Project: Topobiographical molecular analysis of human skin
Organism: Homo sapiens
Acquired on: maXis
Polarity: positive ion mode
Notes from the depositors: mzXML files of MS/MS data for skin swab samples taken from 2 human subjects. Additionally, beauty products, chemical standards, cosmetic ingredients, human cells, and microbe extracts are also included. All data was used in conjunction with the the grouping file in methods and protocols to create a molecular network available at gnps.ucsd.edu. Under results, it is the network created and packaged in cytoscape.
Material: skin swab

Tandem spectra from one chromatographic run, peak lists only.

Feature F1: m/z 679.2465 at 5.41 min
ABUNDANT (33-100%)	337.103	365.135
LESS ABUNDANT (8-33%)	338.106	366.139
LOW ABUNDANCE (0-8%)	105.072	163.077	335.220	365.226	367.165	523.745

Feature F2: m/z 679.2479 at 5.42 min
ABUNDANT (33-100%)	337.104	365.135
LESS ABUNDANT (8-33%)	338.105	366.137
LOW ABUNDANCE (0-8%)	116.997	164.079	365.190	367.141	641.365	677.393

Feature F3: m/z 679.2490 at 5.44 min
ABUNDANT (33-100%)	337.105	365.135
LESS ABUNDANT (8-33%)	338.105	366.138
LOW ABUNDANCE (0-8%)	163.071	249.142	333.197	339.109	367.138	367.246

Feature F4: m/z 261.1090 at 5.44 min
ABUNDANT (33-100%)	261.108
LESS ABUNDANT (8-33%)	125.096	189.112	245.224	259.281
LOW ABUNDANCE (0-8%)	138.098	164.076	171.099	203.173	207.146

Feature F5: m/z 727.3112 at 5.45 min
ABUNDANT (33-100%)	411.234	727.316
LESS ABUNDANT (8-33%)	107.087	119.084	155.089	169.099	225.161	285.181	412.238	557.152

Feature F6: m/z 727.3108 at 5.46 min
ABUNDANT (33-100%)	727.315
LESS ABUNDANT (8-33%)	95.085	105.068	197.132	225.159	293.216	689.405	723.437	724.351	725.417

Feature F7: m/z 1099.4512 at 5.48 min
ABUNDANT (33-100%)	1099.455
LESS ABUNDANT (8-33%)	169.097	377.211	477.261	739.321	799.355	859.381	919.381	979.412	1095.507

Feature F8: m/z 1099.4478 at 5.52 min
ABUNDANT (33-100%)	1099.452
LESS ABUNDANT (8-33%)	417.245	537.287	619.285	679.308	680.313	739.333	799.343	859.373	919.383

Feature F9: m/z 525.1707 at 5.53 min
ABUNDANT (33-100%)	525.174
LOW ABUNDANCE (0-8%)	221.150	360.272	439.353	469.333	473.332	490.361	494.415	506.335	509.307

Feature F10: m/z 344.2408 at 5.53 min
ABUNDANT (33-100%)	105.032	163.074	193.121	291.194
LESS ABUNDANT (8-33%)	164.078	189.114	194.121	292.201	309.202
LOW ABUNDANCE (0-8%)	183.134

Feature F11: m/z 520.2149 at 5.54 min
ABUNDANT (33-100%)	105.033	149.058	293.099
LESS ABUNDANT (8-33%)	99.041	150.061	163.077	175.146	184.072	193.089	337.123

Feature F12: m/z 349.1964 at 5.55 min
ABUNDANT (33-100%)	349.199
LOW ABUNDANCE (0-8%)	105.070	113.054	135.038	149.057	168.145	219.108	220.107	237.109	261.145

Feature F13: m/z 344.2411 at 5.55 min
ABUNDANT (33-100%)	105.032	163.075	193.120
LESS ABUNDANT (8-33%)	164.079	194.125	291.195	291.263
LOW ABUNDANCE (0-8%)	106.037	309.204	342.258

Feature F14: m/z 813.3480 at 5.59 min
ABUNDANT (33-100%)	813.352
LESS ABUNDANT (8-33%)	105.069	129.068	251.177
LOW ABUNDANCE (0-8%)	131.084	153.067	159.114	197.133	341.189	734.369

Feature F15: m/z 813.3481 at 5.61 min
ABUNDANT (33-100%)	813.354
LESS ABUNDANT (8-33%)	119.088	129.071	251.178	354.212	453.222	454.228	505.293	811.416	811.473

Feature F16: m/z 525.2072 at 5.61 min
ABUNDANT (33-100%)	525.208
LESS ABUNDANT (8-33%)	261.109
LOW ABUNDANCE (0-8%)	143.108	163.074	236.161	238.117	265.222	473.368	489.357	523.312

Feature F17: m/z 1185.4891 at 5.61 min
ABUNDANT (33-100%)	1185.490
LESS ABUNDANT (8-33%)	143.086	563.301	825.348	885.384	1005.422	1007.434	1065.445	1067.464	1125.479

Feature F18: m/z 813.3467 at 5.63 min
ABUNDANT (33-100%)	813.348
LESS ABUNDANT (8-33%)	122.085	129.074	251.177	287.157	436.167	449.302	575.338	799.611	809.422

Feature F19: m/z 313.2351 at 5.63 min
ABUNDANT (33-100%)	149.059	293.211
LESS ABUNDANT (8-33%)	105.034	106.036	109.099	139.113	150.061	294.211	295.221
LOW ABUNDANCE (0-8%)	149.132

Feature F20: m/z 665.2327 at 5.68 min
ABUNDANT (33-100%)	351.119
LESS ABUNDANT (8-33%)	337.103	338.111	352.120	663.409
LOW ABUNDANCE (0-8%)	285.065	335.220	349.290	365.137	663.371

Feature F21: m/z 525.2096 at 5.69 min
ABUNDANT (33-100%)	525.209
LESS ABUNDANT (8-33%)	126.098	134.985	164.088	165.124	177.164	337.106	473.342	491.370	523.288

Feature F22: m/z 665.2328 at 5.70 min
ABUNDANT (33-100%)	337.103	351.119
LESS ABUNDANT (8-33%)	338.108	352.121
LOW ABUNDANCE (0-8%)	289.114	351.185	626.417	629.389	663.341	663.396

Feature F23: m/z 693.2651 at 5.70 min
ABUNDANT (33-100%)	351.119	365.134
LESS ABUNDANT (8-33%)	163.074	352.122	353.120	366.140	367.136	379.241	381.141	599.360

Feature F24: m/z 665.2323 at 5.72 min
ABUNDANT (33-100%)	337.104	351.119
LESS ABUNDANT (8-33%)	153.089	175.151	309.202	338.104	338.185	352.124	469.331	501.228

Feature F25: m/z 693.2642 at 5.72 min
ABUNDANT (33-100%)	351.115	365.135
LESS ABUNDANT (8-33%)	149.096	227.117	277.083	337.102	341.191	352.123	366.138	379.236

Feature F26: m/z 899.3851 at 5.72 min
ABUNDANT (33-100%)	899.387
LESS ABUNDANT (8-33%)	91.053	159.117	195.115	209.129	221.129	479.241	599.274	779.351	897.449

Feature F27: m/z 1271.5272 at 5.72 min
ABUNDANT (33-100%)	1271.529
LESS ABUNDANT (8-33%)	469.273	911.409	1032.444	1091.459	1092.473	1151.492	1152.493	1211.506	1212.511

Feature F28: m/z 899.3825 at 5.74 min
ABUNDANT (33-100%)	899.388
LESS ABUNDANT (8-33%)	107.048	135.075	141.070	157.101	170.109	221.133	278.203	337.214	599.283

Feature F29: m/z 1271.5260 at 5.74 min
ABUNDANT (33-100%)	1211.516	1271.531
LESS ABUNDANT (8-33%)	529.290	911.408	1031.443	1091.468	1092.468	1151.496	1212.516	1267.584

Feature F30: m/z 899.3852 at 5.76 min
ABUNDANT (33-100%)	899.392
LESS ABUNDANT (8-33%)	131.088	147.083	277.197	337.213	508.286	599.276	818.364	897.355
LOW ABUNDANCE (0-8%)	539.251

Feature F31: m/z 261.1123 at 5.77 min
ABUNDANT (33-100%)	261.110
LESS ABUNDANT (8-33%)	165.092	259.091	259.169
LOW ABUNDANCE (0-8%)	108.090	137.094	193.210	201.174	207.143	225.137

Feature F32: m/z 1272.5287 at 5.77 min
ABUNDANT (33-100%)	1091.488	1151.495	1211.515	1272.526
LESS ABUNDANT (8-33%)	221.129	529.287	911.403	972.431	1152.505	1212.517

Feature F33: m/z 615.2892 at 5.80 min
ABUNDANT (33-100%)	331.187
LESS ABUNDANT (8-33%)	307.092	329.203	332.190	335.215	427.275	613.325	615.292
LOW ABUNDANCE (0-8%)	107.087	279.248

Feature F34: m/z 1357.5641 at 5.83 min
ABUNDANT (33-100%)	1297.544	1298.549	1357.571
LESS ABUNDANT (8-33%)	556.305	1117.491	1177.507	1237.525	1238.537	1240.536	1299.575

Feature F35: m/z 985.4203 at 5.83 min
ABUNDANT (33-100%)	985.427
LESS ABUNDANT (8-33%)	119.081	129.068	231.098	423.257	445.236	671.455	672.467	865.383	867.393

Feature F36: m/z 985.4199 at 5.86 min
ABUNDANT (33-100%)	985.423
LESS ABUNDANT (8-33%)	152.067	183.116	225.160	303.209	865.384	904.410	983.421
LOW ABUNDANCE (0-8%)	192.087	195.121

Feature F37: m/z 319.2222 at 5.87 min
ABUNDANT (33-100%)	319.223
LESS ABUNDANT (8-33%)	224.163	251.130	301.210	302.216	317.173
LOW ABUNDANCE (0-8%)	145.096	171.115	184.978	317.209

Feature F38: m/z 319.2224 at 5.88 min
ABUNDANT (33-100%)	301.214	319.224
LESS ABUNDANT (8-33%)	302.219
LOW ABUNDANCE (0-8%)	125.038	151.065	259.202	279.241	280.139	303.210	317.204

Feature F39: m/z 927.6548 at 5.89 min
ABUNDANT (33-100%)	317.177	335.189	353.199	631.425
LESS ABUNDANT (8-33%)	318.182	336.191	354.199	613.411	632.429	633.428

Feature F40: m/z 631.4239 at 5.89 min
ABUNDANT (33-100%)	319.223	335.190	337.104	337.236	353.199	365.134	631.422
LESS ABUNDANT (8-33%)	317.181	595.400	613.404

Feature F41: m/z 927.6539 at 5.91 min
ABUNDANT (33-100%)	317.177	335.188	353.197	631.423	632.427
LESS ABUNDANT (8-33%)	336.191	354.202	613.414	614.418	633.430

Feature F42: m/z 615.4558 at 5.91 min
ABUNDANT (33-100%)	319.223
LESS ABUNDANT (8-33%)	141.112	317.170	320.229	362.125	445.207	446.260	579.419	597.430	600.432

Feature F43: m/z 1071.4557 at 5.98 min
ABUNDANT (33-100%)	1071.462
LESS ABUNDANT (8-33%)	119.085	169.096	711.328	713.343	891.396	892.390	951.431	1066.505	1067.513

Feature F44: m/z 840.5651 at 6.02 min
ABUNDANT (33-100%)	840.568
LESS ABUNDANT (8-33%)	107.082	119.049	233.190	823.526
LOW ABUNDANCE (0-8%)	123.087	203.116	245.154	337.102	545.339

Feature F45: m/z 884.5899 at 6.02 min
ABUNDANT (33-100%)	884.594
LESS ABUNDANT (8-33%)	147.078	206.134	235.166	256.119	277.208	351.188	457.255	501.255	657.630

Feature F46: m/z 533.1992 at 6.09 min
ABUNDANT (33-100%)	362.127
LESS ABUNDANT (8-33%)	105.033	163.074	363.130	381.100	399.111	503.139
LOW ABUNDANCE (0-8%)	364.126	504.141	521.146

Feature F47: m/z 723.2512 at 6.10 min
ABUNDANT (33-100%)	381.109
LESS ABUNDANT (8-33%)	382.112	383.111
LOW ABUNDANCE (0-8%)	164.071	211.067	295.227	365.136	384.106	552.324	721.443

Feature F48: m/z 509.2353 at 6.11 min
ABUNDANT (33-100%)	362.127
LESS ABUNDANT (8-33%)	105.032	163.075	363.129	381.100	399.111	503.137
LOW ABUNDANCE (0-8%)	319.051	364.131	504.138

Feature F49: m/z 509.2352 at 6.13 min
ABUNDANT (33-100%)	362.127
LESS ABUNDANT (8-33%)	105.032	163.075	363.130	399.112	503.140
LOW ABUNDANCE (0-8%)	160.989	381.104	400.113	504.131

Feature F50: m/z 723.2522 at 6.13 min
ABUNDANT (33-100%)	381.109
LESS ABUNDANT (8-33%)	382.112	383.109
LOW ABUNDANCE (0-8%)	362.128

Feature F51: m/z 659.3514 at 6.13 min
ABUNDANT (33-100%)	365.135
LESS ABUNDANT (8-33%)	135.115	163.074	317.209	366.138	367.138
LOW ABUNDANCE (0-8%)	265.219	453.327	455.346	639.417

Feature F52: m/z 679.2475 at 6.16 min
ABUNDANT (33-100%)	337.104	365.135
LESS ABUNDANT (8-33%)	338.107	366.138
LOW ABUNDANCE (0-8%)	367.140

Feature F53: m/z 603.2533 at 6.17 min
ABUNDANT (33-100%)	365.135
LESS ABUNDANT (8-33%)	225.156	261.109	262.112	366.138
LOW ABUNDANCE (0-8%)	105.069	277.211	337.105	367.148	564.526

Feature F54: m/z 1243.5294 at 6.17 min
ABUNDANT (33-100%)	381.253	501.293	561.316	621.332	943.421	1003.445	1064.476	1123.509	1183.527	1240.590

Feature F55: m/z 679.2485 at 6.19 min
ABUNDANT (33-100%)	337.104	365.135
LESS ABUNDANT (8-33%)	338.108	366.139
LOW ABUNDANCE (0-8%)	106.037	337.205	367.140	676.321	677.346	677.406

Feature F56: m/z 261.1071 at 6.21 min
ABUNDANT (33-100%)	261.109
LESS ABUNDANT (8-33%)	211.134	245.225
LOW ABUNDANCE (0-8%)	93.073	97.100	105.064	138.126	167.141	243.104	259.098

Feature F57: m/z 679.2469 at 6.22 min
ABUNDANT (33-100%)	337.104	365.136
LESS ABUNDANT (8-33%)	338.107	366.138
LOW ABUNDANCE (0-8%)	337.206	339.125	367.141	379.242	676.371

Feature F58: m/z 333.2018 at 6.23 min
ABUNDANT (33-100%)	105.033	149.059
LESS ABUNDANT (8-33%)	150.061	333.204
LOW ABUNDANCE (0-8%)	95.056	106.039	136.110	151.063	234.146	315.119

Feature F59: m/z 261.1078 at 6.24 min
ABUNDANT (33-100%)	261.109
LOW ABUNDANCE (0-8%)	123.113	168.057	181.108	197.960	209.090	225.144	227.174	228.173	259.089

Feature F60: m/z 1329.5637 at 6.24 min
ABUNDANT (33-100%)	1329.573
LESS ABUNDANT (8-33%)	1089.490	1090.495	1149.528	1209.530	1210.525	1269.550	1270.547	1325.625	1326.633

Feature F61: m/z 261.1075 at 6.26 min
ABUNDANT (33-100%)	261.110
LOW ABUNDANCE (0-8%)	121.088	151.115	177.125	181.100	183.174	198.068	225.144	232.115	251.079

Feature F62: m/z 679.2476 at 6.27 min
ABUNDANT (33-100%)	337.104	365.135
LESS ABUNDANT (8-33%)	338.109	366.136
LOW ABUNDANCE (0-8%)	223.135	339.108	475.340	663.446	677.289	677.447

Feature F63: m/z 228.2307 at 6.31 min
ABUNDANT (33-100%)	228.231
LESS ABUNDANT (8-33%)	105.035
LOW ABUNDANCE (0-8%)	111.080	115.978	119.083	129.074	152.008	165.091	191.181	195.110

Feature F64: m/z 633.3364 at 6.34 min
ABUNDANT (33-100%)	337.104	338.108
LESS ABUNDANT (8-33%)	145.100	319.225	453.246
LOW ABUNDANCE (0-8%)	119.086	365.133	423.288	599.351	633.342

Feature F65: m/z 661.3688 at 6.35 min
ABUNDANT (33-100%)	365.136
LESS ABUNDANT (8-33%)	184.072	366.137	367.134
LOW ABUNDANCE (0-8%)	122.081	125.095	193.121	319.221	657.509	661.377

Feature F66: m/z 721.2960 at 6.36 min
ABUNDANT (33-100%)	365.136	379.151
LESS ABUNDANT (8-33%)	163.076	366.141	377.229	381.111
LOW ABUNDANCE (0-8%)	380.153	381.164	501.259	719.298

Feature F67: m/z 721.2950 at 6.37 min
ABUNDANT (33-100%)	365.133	379.150
LESS ABUNDANT (8-33%)	366.138	377.262	380.155	381.107
LOW ABUNDANCE (0-8%)	163.071	273.112	367.139	719.384

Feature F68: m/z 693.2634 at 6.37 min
ABUNDANT (33-100%)	337.103	379.151
LESS ABUNDANT (8-33%)	338.109	349.201	380.154	456.239	572.879	690.494	691.396	691.440

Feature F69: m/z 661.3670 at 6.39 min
ABUNDANT (33-100%)	365.136
LESS ABUNDANT (8-33%)	184.072	366.136
LOW ABUNDANCE (0-8%)	164.083	319.224	344.188	367.136	471.343	658.508	659.378

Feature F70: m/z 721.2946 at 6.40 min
ABUNDANT (33-100%)	365.134	379.151
LESS ABUNDANT (8-33%)	105.032	164.081	380.154	381.111	397.237	427.770	706.494	719.466

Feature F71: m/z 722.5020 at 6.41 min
ABUNDANT (33-100%)	365.135	379.150	722.504
LESS ABUNDANT (8-33%)	184.072	247.202	366.136	380.157	381.115	705.486	706.479

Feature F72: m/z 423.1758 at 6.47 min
ABUNDANT (33-100%)	423.177
LESS ABUNDANT (8-33%)	420.276	421.287
LOW ABUNDANCE (0-8%)	153.096	331.197	335.183	339.223	365.234	407.342	417.804

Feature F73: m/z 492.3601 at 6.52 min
ABUNDANT (33-100%)	483.849	484.348	492.359
LESS ABUNDANT (8-33%)	133.083	484.852	486.327	486.837	489.373	490.310	490.834

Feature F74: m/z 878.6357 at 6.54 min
ABUNDANT (33-100%)	878.638
LOW ABUNDANCE (0-8%)	133.085	135.913	187.111	271.263	302.227	323.203	427.149	636.301	861.615

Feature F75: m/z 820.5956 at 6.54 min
ABUNDANT (33-100%)	820.598
LESS ABUNDANT (8-33%)	803.567
LOW ABUNDANCE (0-8%)	133.085	257.247	485.291	591.356	804.571	817.586	818.458	818.580

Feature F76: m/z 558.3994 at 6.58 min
ABUNDANT (33-100%)	558.404
LESS ABUNDANT (8-33%)	549.885	550.388
LOW ABUNDANCE (0-8%)	124.080	133.085	177.113	229.153	507.366	550.886	552.375

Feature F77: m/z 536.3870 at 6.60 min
ABUNDANT (33-100%)	536.389
LESS ABUNDANT (8-33%)	527.876	528.379	530.857
LOW ABUNDANCE (0-8%)	102.066	133.086	199.132	436.776	508.338	530.356

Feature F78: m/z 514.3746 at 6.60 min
ABUNDANT (33-100%)	505.863	514.377
LESS ABUNDANT (8-33%)	414.760	506.364	508.339
LOW ABUNDANCE (0-8%)	133.085	415.265	506.862	508.841	512.409

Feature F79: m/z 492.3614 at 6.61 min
ABUNDANT (33-100%)	483.677	484.178	486.152
LESS ABUNDANT (8-33%)	134.039	393.112	461.661	475.669	484.679	486.658	487.139

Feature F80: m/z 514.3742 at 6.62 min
ABUNDANT (33-100%)	505.682	506.183	512.235
LESS ABUNDANT (8-33%)	133.037	177.045	295.121	495.213	508.156	508.660
LOW ABUNDANCE (0-8%)	506.681

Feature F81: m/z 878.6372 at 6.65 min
ABUNDANT (33-100%)	133.036	177.049	353.090	861.312	862.313
LESS ABUNDANT (8-33%)	92.026	313.091	742.582	781.260	876.311

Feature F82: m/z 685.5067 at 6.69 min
ABUNDANT (33-100%)	133.087	221.138	503.306	685.508
LESS ABUNDANT (8-33%)	161.120	177.112	271.264	309.191	315.285	397.243

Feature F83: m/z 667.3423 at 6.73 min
ABUNDANT (33-100%)	325.198	365.134	663.466	664.468
LESS ABUNDANT (8-33%)	326.202	366.137	665.469
LOW ABUNDANCE (0-8%)	355.284	364.182	367.137

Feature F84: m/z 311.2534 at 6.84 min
ABUNDANT (33-100%)	311.256
LESS ABUNDANT (8-33%)	123.069	181.124	184.943	239.149	275.170	289.199	297.706	298.211	309.126

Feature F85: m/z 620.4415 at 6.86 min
ABUNDANT (33-100%)	620.441
LOW ABUNDANCE (0-8%)	149.093	240.177	275.213	315.123	337.107	365.131	421.233	573.774	617.489

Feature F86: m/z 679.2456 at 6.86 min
ABUNDANT (33-100%)	337.104	365.135	366.137
LESS ABUNDANT (8-33%)	338.105
LOW ABUNDANCE (0-8%)	121.101	279.188	363.283	367.145	369.268	677.430

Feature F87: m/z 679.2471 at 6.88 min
ABUNDANT (33-100%)	337.104	365.135
LESS ABUNDANT (8-33%)	338.107	366.139
LOW ABUNDANCE (0-8%)	111.080	245.135	339.104	366.199	367.141	677.454

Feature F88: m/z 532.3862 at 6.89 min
ABUNDANT (33-100%)	532.388
LOW ABUNDANCE (0-8%)	185.227	187.105	205.085	249.152	274.185	512.415	529.348	529.441	530.308

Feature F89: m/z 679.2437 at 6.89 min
ABUNDANT (33-100%)	337.103	365.134
LESS ABUNDANT (8-33%)	338.108	366.137
LOW ABUNDANCE (0-8%)	171.115	199.107	355.285	368.160	677.426	677.478

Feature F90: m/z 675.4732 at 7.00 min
ABUNDANT (33-100%)	337.105	365.136
LESS ABUNDANT (8-33%)	366.138	675.474
LOW ABUNDANCE (0-8%)	149.059	163.073	315.124	338.108	343.155	647.433

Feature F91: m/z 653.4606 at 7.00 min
ABUNDANT (33-100%)	337.104
LESS ABUNDANT (8-33%)	338.108	339.107	653.461
LOW ABUNDANCE (0-8%)	125.093	133.086	365.137	366.141	421.241	644.938

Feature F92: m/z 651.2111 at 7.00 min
ABUNDANT (33-100%)	337.103
LESS ABUNDANT (8-33%)	133.086	338.105	365.136	644.951
LOW ABUNDANCE (0-8%)	144.077	163.075	177.110	186.119	645.966

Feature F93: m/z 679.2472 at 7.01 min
ABUNDANT (33-100%)	337.102	365.135
LESS ABUNDANT (8-33%)	338.106	366.138
LOW ABUNDANCE (0-8%)	349.785	367.140	645.456	676.484	677.392	677.454

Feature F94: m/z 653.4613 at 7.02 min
ABUNDANT (33-100%)	337.104	653.461
LESS ABUNDANT (8-33%)	338.107
LOW ABUNDANCE (0-8%)	133.086	339.113	345.111	365.134	366.141	622.930	645.452

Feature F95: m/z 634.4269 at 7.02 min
ABUNDANT (33-100%)	337.105	631.243	631.450	631.951	632.453	634.430
LESS ABUNDANT (8-33%)	133.087	338.106	623.443	632.241

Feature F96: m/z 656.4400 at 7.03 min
ABUNDANT (33-100%)	365.135	653.962
LESS ABUNDANT (8-33%)	337.104	338.108	366.137	575.413	639.419	653.466	654.469	656.438

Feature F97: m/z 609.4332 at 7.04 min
ABUNDANT (33-100%)	609.436
LESS ABUNDANT (8-33%)	133.087	163.076	221.116	395.366	396.370	600.926	601.426
LOW ABUNDANCE (0-8%)	335.218	531.382

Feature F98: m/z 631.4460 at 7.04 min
ABUNDANT (33-100%)	261.109	629.235
LESS ABUNDANT (8-33%)	337.103	409.124	507.197	631.448
LOW ABUNDANCE (0-8%)	262.111	365.130	410.131	508.203

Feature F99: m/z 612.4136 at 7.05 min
ABUNDANT (33-100%)	395.364	609.436	609.938	610.436	612.413
LESS ABUNDANT (8-33%)	177.115	241.191	396.368	397.368	600.922

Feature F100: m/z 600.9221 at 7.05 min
ABUNDANT (33-100%)	365.134
LESS ABUNDANT (8-33%)	111.116	163.075	221.235	261.109	366.136	533.251	597.386	599.404	600.921
